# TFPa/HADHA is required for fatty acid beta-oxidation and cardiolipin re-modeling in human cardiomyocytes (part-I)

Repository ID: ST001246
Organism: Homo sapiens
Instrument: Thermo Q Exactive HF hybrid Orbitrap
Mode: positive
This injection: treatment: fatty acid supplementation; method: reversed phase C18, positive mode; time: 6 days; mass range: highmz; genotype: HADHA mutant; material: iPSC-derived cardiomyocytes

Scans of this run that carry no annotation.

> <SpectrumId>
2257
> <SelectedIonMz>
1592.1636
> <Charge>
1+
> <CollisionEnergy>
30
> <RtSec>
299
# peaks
(86.0964 16); (124.9999 6); (146.9818 8); (184.0733 100); (784.5850 9); (806.5694 4); (807.5703 6); (808.5809 11); (1592.1599 7)

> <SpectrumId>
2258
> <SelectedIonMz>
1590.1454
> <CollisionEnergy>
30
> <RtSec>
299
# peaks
(71.0729 4); (81.0698 3); (86.0965 25); (89.6146 4); (95.0854 4); (146.9819 44); (184.0733 9); (198.0891 4); (304.2007 4); (601.5194 12)
(623.5005 43); (747.4946 29); (806.5663 100); (1590.1375 11)

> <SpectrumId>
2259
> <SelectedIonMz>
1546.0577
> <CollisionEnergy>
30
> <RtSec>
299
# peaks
(86.0964 24); (124.9996 7); (146.9818 22); (184.0733 100); (185.0769 15); (186.0774 8); (304.1943 4); (601.5159 5); (623.4993 18); (747.4917 13)
(758.5690 4); (759.5645 4); (760.5676 5); (786.5930 3); (806.5662 44)

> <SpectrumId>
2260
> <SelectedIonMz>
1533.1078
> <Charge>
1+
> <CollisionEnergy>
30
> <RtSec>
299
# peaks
(86.0966 8); (124.9996 3); (184.0734 100); (185.0765 4); (304.2174 10); (710.8926 3); (784.5808 11); (785.5880 11)

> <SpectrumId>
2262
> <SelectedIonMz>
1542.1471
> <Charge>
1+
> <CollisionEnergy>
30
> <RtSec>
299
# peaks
(86.0964 11); (125.0000 5); (184.0733 100); (758.5685 13); (784.5851 13); (1542.1466 7)

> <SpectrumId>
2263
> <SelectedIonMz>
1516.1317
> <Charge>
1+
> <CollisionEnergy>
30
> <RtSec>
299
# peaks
(86.0964 11); (124.9998 6); (184.0733 100); (732.5539 8); (758.5687 9); (784.5853 9); (1516.1274 8)

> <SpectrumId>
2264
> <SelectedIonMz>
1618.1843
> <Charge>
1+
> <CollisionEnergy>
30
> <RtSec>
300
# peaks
(86.0965 12); (125.0000 5); (184.0733 100); (185.0765 5); (784.5869 6); (785.5915 5); (834.5989 7); (835.6026 6)

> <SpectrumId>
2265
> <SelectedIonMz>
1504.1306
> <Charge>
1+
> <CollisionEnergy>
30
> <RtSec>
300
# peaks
(86.0964 9); (124.9998 5); (184.0734 100); (720.5543 11); (784.5853 11); (1504.1313 8)

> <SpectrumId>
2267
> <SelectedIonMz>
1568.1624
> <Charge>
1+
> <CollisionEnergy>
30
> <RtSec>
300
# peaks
(86.0964 10); (124.9998 5); (184.0732 100); (185.0766 6); (784.5845 10); (785.5878 10)

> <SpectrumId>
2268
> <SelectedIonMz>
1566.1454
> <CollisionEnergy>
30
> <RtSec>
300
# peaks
(86.0965 16); (124.9998 6); (146.9817 6); (184.0734 100); (781.5591 3); (782.5696 9); (784.5873 7); (808.5768 4); (1566.1293 6)

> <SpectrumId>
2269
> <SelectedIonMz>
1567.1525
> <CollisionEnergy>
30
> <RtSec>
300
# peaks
(86.0963 12); (124.9997 6); (184.0733 100); (185.0767 6); (782.5701 5); (783.5742 4); (784.5824 5); (785.5864 4); (1567.1525 7)

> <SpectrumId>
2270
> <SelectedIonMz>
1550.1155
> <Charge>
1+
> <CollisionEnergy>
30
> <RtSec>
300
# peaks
(86.0965 9); (124.9998 4); (184.0734 100); (784.5872 17)

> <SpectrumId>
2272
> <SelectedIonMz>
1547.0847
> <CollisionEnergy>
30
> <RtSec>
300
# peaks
(81.0703 7); (86.0965 43); (95.0855 13); (146.9817 100); (184.0734 91); (185.0770 12); (186.0780 5); (304.1858 7); (304.2239 14); (601.5158 5)
(602.5204 7); (623.4986 42); (624.5071 41); (712.3271 6); (747.4952 25); (748.4924 17); (806.5669 79); (807.5696 84)

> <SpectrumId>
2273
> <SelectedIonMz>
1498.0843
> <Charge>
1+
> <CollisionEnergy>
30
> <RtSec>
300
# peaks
(86.0965 8); (125.0001 3); (184.0734 100); (304.1924 6); (758.5667 23)

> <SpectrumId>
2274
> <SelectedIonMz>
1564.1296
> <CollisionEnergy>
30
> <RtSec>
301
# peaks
(81.0698 5); (86.0965 56); (132.4926 5); (146.9818 95); (184.0736 35); (248.2747 5); (304.1976 22); (465.2362 8); (575.5005 6); (597.4881 34)
(601.5118 6); (623.4992 40); (712.1392 6); (721.4741 16); (747.4917 23); (780.5519 69); (806.5688 100); (1564.1144 19)

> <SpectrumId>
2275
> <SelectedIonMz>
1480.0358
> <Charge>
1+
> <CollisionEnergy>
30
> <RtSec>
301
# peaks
(81.0700 4); (114.1308 3); (184.0738 32); (304.1927 10); (304.2332 6); (313.2737 20); (599.5031 100); (764.1767 4)

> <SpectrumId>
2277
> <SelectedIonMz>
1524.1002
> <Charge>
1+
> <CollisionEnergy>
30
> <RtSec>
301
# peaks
(86.0965 9); (124.9999 4); (184.0733 100); (784.5866 18)

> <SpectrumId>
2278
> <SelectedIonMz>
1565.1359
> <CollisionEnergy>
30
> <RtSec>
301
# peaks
(71.0731 6); (81.0700 7); (86.0965 51); (146.9818 100); (184.0733 25); (304.2159 23); (597.4822 18); (598.4867 21); (623.5021 27); (624.5071 23)
(712.9542 7); (721.4719 8); (747.4955 18); (748.4954 15); (780.5500 38); (781.5534 41); (806.5655 43); (807.5727 46)

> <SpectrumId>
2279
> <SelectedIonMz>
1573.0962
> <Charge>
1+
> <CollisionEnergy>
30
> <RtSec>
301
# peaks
(71.0730 4); (86.0964 27); (146.9818 40); (184.0733 100); (185.0768 15); (186.0773 8); (304.2151 10); (601.5145 3); (623.5026 15); (624.5003 11)
(747.4873 8); (748.4938 7); (785.5871 3); (806.5673 30); (807.5704 30)

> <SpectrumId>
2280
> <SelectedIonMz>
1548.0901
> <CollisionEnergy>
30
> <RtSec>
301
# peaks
(86.0964 26); (124.9994 6); (146.9816 44); (161.2484 4); (184.0733 100); (304.2170 18); (307.3227 3); (307.3637 4); (623.4990 9); (624.5051 9)
(625.5067 5); (748.4895 8); (806.5595 22); (807.5657 34); (808.5766 16)

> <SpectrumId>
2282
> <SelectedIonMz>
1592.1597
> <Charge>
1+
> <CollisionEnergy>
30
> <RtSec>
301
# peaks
(86.0964 15); (124.9999 6); (146.9817 5); (184.0733 100); (784.5840 8); (807.5693 4); (808.5836 11); (1592.1642 6)

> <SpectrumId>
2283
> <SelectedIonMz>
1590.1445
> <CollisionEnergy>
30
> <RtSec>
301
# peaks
(81.0701 4); (86.0966 32); (89.6151 3); (95.0858 4); (146.9818 69); (184.0734 22); (198.0898 3); (304.2044 12); (601.5162 18); (623.5002 52)
(747.4973 34); (806.5669 100)

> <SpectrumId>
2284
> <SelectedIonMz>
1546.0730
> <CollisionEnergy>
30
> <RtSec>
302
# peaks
(81.0698 4); (86.0966 24); (125.0001 4); (146.9817 42); (184.0733 100); (185.0773 17); (186.0781 4); (304.2225 11); (597.4852 11); (601.5165 4)
(623.4987 20); (712.9632 5); (721.4772 4); (747.4861 12); (780.5524 26); (806.5696 42)

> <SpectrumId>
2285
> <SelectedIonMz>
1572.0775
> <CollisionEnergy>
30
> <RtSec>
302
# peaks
(86.0965 30); (124.9998 7); (146.9817 42); (184.0732 100); (185.0769 17); (186.0781 7); (304.2100 8); (601.5146 9); (623.5004 31); (747.4945 17)
(785.5819 5); (786.5903 3); (806.5673 60)

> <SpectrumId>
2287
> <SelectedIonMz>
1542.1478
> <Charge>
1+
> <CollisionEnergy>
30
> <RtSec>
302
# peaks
(86.0964 10); (124.9999 5); (184.0733 100); (758.5686 12); (784.5845 11); (1542.1449 6)

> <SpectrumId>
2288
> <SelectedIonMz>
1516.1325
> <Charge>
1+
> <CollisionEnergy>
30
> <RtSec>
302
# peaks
(86.0965 11); (124.9998 5); (184.0733 100); (732.5579 4); (758.5690 11); (784.5851 5); (1516.1321 5)

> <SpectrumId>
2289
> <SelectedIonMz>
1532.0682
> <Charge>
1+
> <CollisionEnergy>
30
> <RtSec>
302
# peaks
(79.0543 4); (81.0700 9); (83.0855 4); (91.0539 6); (93.0698 4); (95.0856 8); (105.0699 5); (107.0853 4); (109.1010 5); (119.0855 6)
(121.1017 6); (135.1169 4); (184.0734 33); (203.1796 4); (304.2182 4); (339.2896 22); (625.5187 100); (766.5424 6)

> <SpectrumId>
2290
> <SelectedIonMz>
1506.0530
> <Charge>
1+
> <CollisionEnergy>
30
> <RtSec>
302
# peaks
(81.0700 10); (86.0965 8); (95.0851 14); (109.1015 9); (112.9351 8); (119.0853 9); (184.0733 100); (185.0771 10); (304.1906 10); (304.2234 20)
(313.2717 28); (339.2891 28); (599.5030 55); (600.5068 46); (625.5203 82); (626.5198 47); (710.8837 11); (1416.5566 9)

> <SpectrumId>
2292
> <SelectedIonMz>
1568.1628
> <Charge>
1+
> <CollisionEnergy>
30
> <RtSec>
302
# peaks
(86.0964 10); (124.9999 5); (184.0733 100); (784.5850 24); (1568.1555 8)

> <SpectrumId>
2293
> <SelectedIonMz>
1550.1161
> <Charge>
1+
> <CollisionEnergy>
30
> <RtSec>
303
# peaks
(86.0964 10); (124.9999 5); (184.0734 100); (784.5864 16)

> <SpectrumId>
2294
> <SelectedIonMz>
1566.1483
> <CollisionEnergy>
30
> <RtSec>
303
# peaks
(86.0965 11); (124.9998 6); (184.0734 100); (304.2119 5); (758.5666 8); (808.5860 7); (1566.1332 4)

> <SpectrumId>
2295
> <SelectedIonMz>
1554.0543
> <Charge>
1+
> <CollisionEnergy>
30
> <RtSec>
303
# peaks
(86.0962 12); (95.0855 7); (120.9662 48); (146.9818 14); (164.0083 50); (184.0734 78); (185.0771 5); (304.2106 14); (625.5193 35); (626.5234 25)
(647.5015 58); (648.5018 45); (710.9392 5); (729.4779 5); (745.4775 14); (746.4728 18); (788.5231 100); (789.5237 80)

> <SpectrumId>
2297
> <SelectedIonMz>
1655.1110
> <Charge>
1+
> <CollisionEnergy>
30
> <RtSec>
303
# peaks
(81.0699 5); (83.0855 3); (91.0541 4); (93.0698 5); (95.0855 12); (119.0854 4); (304.2044 14); (339.2889 28); (625.5181 100)

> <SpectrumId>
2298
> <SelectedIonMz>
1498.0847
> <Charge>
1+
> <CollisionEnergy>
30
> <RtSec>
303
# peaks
(86.0965 6); (86.8703 4); (125.0004 3); (184.0734 100); (304.2080 15); (712.8084 3); (732.5458 6)

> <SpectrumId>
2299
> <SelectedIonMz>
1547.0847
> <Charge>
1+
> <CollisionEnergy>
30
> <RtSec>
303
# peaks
(71.0732 5); (79.5190 5); (86.0963 49); (121.7793 5); (146.9818 84); (184.0733 58); (216.3995 7); (304.2268 20); (502.7426 5); (575.5009 11)
(576.5076 7); (597.4843 50); (598.4940 38); (712.2841 5); (721.4816 35); (722.4843 23); (780.5532 100); (781.5539 85)

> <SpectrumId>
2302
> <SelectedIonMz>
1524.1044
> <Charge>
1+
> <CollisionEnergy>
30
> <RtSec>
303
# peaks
(86.0964 10); (125.0000 5); (184.0733 100); (758.5692 18); (766.5742 6)

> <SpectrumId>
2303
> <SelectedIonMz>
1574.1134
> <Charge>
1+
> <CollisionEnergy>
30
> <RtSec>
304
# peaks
(86.0964 16); (125.0000 6); (146.9816 11); (184.0734 100); (304.2185 4); (623.4996 3); (766.5662 5); (806.5601 6); (807.5688 9); (808.5829 17)

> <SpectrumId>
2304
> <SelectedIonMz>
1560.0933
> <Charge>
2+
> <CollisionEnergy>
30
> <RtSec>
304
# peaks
(86.0964 9); (86.8435 4); (112.5658 6); (151.0087 5); (179.7829 4); (184.0735 100); (197.3462 5); (209.4328 4); (304.1955 18); (344.9582 5)
(385.2746 5); (463.4052 4); (625.5198 9); (626.5199 9); (652.5371 21); (653.5488 6); (763.5644 5); (784.5826 7)

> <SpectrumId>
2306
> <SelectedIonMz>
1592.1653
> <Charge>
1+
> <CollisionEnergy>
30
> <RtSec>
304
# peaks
(86.0965 11); (124.9998 6); (184.0733 100); (185.0773 5); (784.5798 5); (785.5919 4); (808.5840 5); (809.5896 6)

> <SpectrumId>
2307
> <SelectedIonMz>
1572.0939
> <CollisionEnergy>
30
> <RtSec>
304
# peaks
(71.0731 3); (86.0964 37); (146.9818 50); (184.0734 77); (185.0768 14); (186.0785 3); (304.1940 7); (304.2344 4); (601.5213 12); (623.5008 44)
(747.4913 32); (786.5881 3); (806.3922 3); (806.5666 100)

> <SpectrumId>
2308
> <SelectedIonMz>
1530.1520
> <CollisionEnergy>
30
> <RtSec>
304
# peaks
(86.0966 10); (124.9999 5); (184.0733 100); (304.2198 4); (746.5712 11); (784.5830 11); (1530.1332 7)

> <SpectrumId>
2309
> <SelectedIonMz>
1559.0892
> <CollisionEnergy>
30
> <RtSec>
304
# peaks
(86.0964 11); (95.0856 3); (184.0734 100); (304.2148 9); (339.2869 7); (625.5179 21); (626.5246 15); (651.5349 29); (652.5378 27); (766.5620 3)
(767.5660 5); (806.5683 3)

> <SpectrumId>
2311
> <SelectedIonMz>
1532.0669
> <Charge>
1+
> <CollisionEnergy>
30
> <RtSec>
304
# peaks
(86.0964 10); (95.0854 3); (124.9998 4); (184.0733 100); (339.2893 11); (625.5186 39); (766.5725 18)

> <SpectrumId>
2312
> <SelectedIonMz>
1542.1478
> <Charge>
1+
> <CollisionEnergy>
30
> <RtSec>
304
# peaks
(86.0964 10); (124.9998 6); (184.0733 100); (758.5683 15); (784.5845 14); (1542.1453 8)

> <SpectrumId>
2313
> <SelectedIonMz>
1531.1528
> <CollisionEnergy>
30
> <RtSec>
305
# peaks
(86.0964 10); (125.0001 6); (184.0734 100); (185.0770 7); (746.5656 3); (747.5740 4); (784.5897 4); (785.5881 5); (1531.1458 4)

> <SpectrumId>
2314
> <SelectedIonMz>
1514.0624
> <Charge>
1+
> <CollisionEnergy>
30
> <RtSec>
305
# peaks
(86.0963 8); (124.9997 5); (184.0733 100); (185.0757 8); (304.1996 6); (339.2890 7); (364.2614 7); (385.2733 18); (625.5179 24); (747.5615 6)
(766.5706 9)

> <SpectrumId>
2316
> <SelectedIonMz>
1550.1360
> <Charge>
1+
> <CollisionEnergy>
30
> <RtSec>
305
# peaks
(86.0964 10); (124.9998 5); (184.0733 100); (766.5737 9); (784.5847 17); (1550.1517 4)

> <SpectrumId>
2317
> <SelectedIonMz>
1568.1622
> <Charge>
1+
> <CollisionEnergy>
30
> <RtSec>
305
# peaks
(86.0964 10); (124.9998 5); (184.0733 100); (784.5844 23); (1568.1633 7)

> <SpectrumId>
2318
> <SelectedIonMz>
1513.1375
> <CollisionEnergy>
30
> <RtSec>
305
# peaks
(86.0962 9); (124.9997 6); (184.0733 100); (185.0772 5); (304.2099 4); (746.5712 8); (747.5768 7); (766.5724 4); (767.5733 4); (1513.1274 4)

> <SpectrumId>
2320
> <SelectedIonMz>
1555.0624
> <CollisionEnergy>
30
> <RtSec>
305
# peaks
(86.0963 35); (120.9661 18); (146.9816 45); (164.0086 14); (184.0735 100); (185.0773 16); (304.2101 15); (623.5007 10); (625.5186 15); (626.5236 13)
(647.4968 19); (648.5049 16); (729.4799 16); (730.4791 11); (788.5333 41); (789.5372 37); (806.5663 12); (807.5673 12)

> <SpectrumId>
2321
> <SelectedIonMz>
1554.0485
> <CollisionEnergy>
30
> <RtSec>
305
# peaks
(86.0965 21); (120.9662 7); (125.0001 8); (146.9818 16); (164.0080 6); (184.0733 100); (185.0770 20); (186.0775 10); (623.4944 4); (625.5148 10)
(647.5043 9); (729.4845 11); (745.4716 5); (747.4888 4); (786.5885 4); (787.5934 4); (788.5353 41); (806.5682 14)

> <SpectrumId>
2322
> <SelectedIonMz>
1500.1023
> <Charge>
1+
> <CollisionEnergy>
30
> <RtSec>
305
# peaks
(86.0965 8); (125.0001 4); (184.0733 100); (185.0770 7); (304.2243 4); (784.5878 11); (785.5859 11)

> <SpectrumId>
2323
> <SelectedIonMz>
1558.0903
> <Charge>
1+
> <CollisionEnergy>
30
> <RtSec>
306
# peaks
(86.0964 11); (125.0000 5); (184.0733 100); (625.5183 6); (651.5336 9); (766.5741 10); (792.5909 10)

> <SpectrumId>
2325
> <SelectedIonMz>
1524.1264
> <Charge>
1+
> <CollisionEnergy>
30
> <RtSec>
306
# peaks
(86.0964 10); (125.0000 4); (184.0733 100); (758.5697 21); (766.5757 12); (1524.1403 6)

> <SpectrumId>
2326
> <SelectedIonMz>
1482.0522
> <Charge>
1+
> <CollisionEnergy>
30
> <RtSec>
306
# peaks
(81.0698 3); (86.0965 8); (95.0853 3); (184.0733 100); (185.0768 4); (304.2095 11); (575.5081 14); (576.5029 11); (625.5168 13); (626.5203 12)
(712.6365 3); (766.5611 3); (767.5749 5)

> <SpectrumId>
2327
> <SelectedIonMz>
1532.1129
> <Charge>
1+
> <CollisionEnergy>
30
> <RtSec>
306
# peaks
(86.0965 10); (124.9997 5); (184.0733 100); (625.5187 8); (766.5740 15); (784.5848 5)

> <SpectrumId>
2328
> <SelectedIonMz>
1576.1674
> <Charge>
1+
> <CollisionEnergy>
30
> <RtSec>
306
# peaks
(86.0964 11); (125.0000 6); (184.0733 100); (784.5834 10); (792.5899 8); (1576.1591 4)

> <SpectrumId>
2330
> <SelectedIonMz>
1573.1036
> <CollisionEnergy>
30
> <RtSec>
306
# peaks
(71.0731 5); (86.0965 41); (146.9816 66); (184.0734 100); (185.0766 11); (186.0782 9); (245.1017 6); (304.2035 28); (623.4994 23); (624.5013 25)
(713.0077 10); (729.4828 7); (747.4929 17); (748.4963 10); (785.5750 6); (788.5571 7); (806.5673 57); (807.5685 66)

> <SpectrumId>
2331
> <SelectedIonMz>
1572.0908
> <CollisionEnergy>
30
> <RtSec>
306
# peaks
(86.0965 21); (124.9992 5); (146.9815 27); (184.0734 100); (185.0772 15); (186.0782 3); (304.2253 10); (623.4967 19); (712.8541 3); (729.4750 4)
(747.4923 15); (784.5784 4); (785.5875 4); (786.5892 4); (788.5512 8); (806.5681 50)

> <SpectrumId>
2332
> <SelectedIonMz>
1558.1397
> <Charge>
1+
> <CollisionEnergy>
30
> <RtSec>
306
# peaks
(86.0964 11); (124.9998 6); (184.0733 100); (651.5325 3); (766.5724 9); (792.5907 8)

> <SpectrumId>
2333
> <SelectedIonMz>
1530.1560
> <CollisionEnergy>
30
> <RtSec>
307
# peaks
(86.0965 10); (124.9995 4); (184.0733 100); (575.5047 9); (746.5696 7); (784.5795 7); (1530.1497 5)

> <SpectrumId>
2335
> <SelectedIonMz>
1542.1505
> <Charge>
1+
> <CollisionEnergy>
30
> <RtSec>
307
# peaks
(86.0964 11); (125.0002 5); (184.0734 100); (758.5696 12); (784.5853 12); (1542.1489 7)

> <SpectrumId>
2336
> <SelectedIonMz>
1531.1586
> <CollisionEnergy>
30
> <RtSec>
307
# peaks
(86.0964 12); (124.9994 4); (184.0733 100); (185.0765 6); (304.2126 6); (575.5014 7); (576.5062 7); (746.5663 7); (747.5726 4); (784.5795 7)
(785.5815 6); (1531.1614 9)

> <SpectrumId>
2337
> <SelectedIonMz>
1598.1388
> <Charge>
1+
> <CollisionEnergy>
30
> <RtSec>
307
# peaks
(86.0963 14); (124.9998 3); (146.9821 13); (184.0733 100); (185.0770 4); (304.2107 14); (623.4958 4); (713.2249 4); (784.5784 9); (785.5875 14)
(806.5679 10); (807.5601 9)

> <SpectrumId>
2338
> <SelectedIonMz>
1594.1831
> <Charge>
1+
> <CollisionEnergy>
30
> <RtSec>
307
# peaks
(86.0964 13); (124.9996 7); (184.0733 100); (784.5809 9); (810.5963 8)

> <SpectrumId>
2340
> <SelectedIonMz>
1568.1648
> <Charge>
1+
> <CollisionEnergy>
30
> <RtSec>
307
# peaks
(86.0964 9); (124.9999 5); (184.0733 100); (185.0768 7); (784.5859 12); (785.5883 12)

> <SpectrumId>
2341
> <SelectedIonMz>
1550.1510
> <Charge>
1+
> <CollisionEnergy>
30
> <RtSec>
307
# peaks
(86.0964 11); (125.0000 6); (184.0733 100); (766.5750 7); (784.5867 9); (1550.1543 5)

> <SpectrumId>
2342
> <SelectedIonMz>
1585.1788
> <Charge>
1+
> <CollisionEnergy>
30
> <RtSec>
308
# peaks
(86.0964 12); (125.0001 6); (184.0733 100); (185.0776 5); (304.1908 3); (792.5865 10); (793.5892 9); (1585.1650 3)

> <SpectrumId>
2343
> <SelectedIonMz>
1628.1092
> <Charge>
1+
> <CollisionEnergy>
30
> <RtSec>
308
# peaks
(71.0854 3); (81.0703 4); (93.0702 4); (95.0852 4); (97.1015 3); (146.9813 3); (184.0733 31); (304.2161 15); (629.4403 4); (629.5512 100)
(711.0126 4); (755.5000 4); (790.4656 3); (814.5617 10); (858.8331 3)

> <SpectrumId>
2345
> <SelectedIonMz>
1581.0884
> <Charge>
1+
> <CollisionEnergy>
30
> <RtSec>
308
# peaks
(81.0700 4); (86.0963 12); (129.7151 3); (146.9817 6); (176.2938 3); (184.0733 100); (185.0756 7); (185.7809 3); (304.1989 15); (339.2899 3)
(601.5207 6); (602.5228 7); (625.5150 20); (626.5159 13); (712.9258 4); (796.5815 3); (806.5614 5)

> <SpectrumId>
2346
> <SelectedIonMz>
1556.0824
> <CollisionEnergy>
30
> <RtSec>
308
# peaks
(81.0699 15); (83.0857 3); (86.0964 11); (93.0696 3); (95.0854 11); (109.1010 8); (121.1012 4); (146.9809 7); (184.0732 87); (304.2031 12)
(601.5184 100); (629.5490 9); (713.3177 4); (784.5793 3); (814.5635 5)

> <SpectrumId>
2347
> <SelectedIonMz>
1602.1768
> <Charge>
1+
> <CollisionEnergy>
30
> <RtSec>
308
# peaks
(86.0964 12); (125.0000 5); (184.0733 100); (792.5915 9); (810.6013 9); (1602.1847 4)

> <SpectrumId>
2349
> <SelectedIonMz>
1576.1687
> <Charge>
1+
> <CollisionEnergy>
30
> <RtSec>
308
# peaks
(86.0964 12); (124.9999 6); (184.0733 100); (784.5849 9); (792.5896 8); (1576.1604 4)

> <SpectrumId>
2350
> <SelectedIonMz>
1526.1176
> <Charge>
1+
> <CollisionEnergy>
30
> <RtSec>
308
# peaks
(86.0965 9); (124.9997 4); (184.0733 100); (304.1966 4); (784.5853 24)
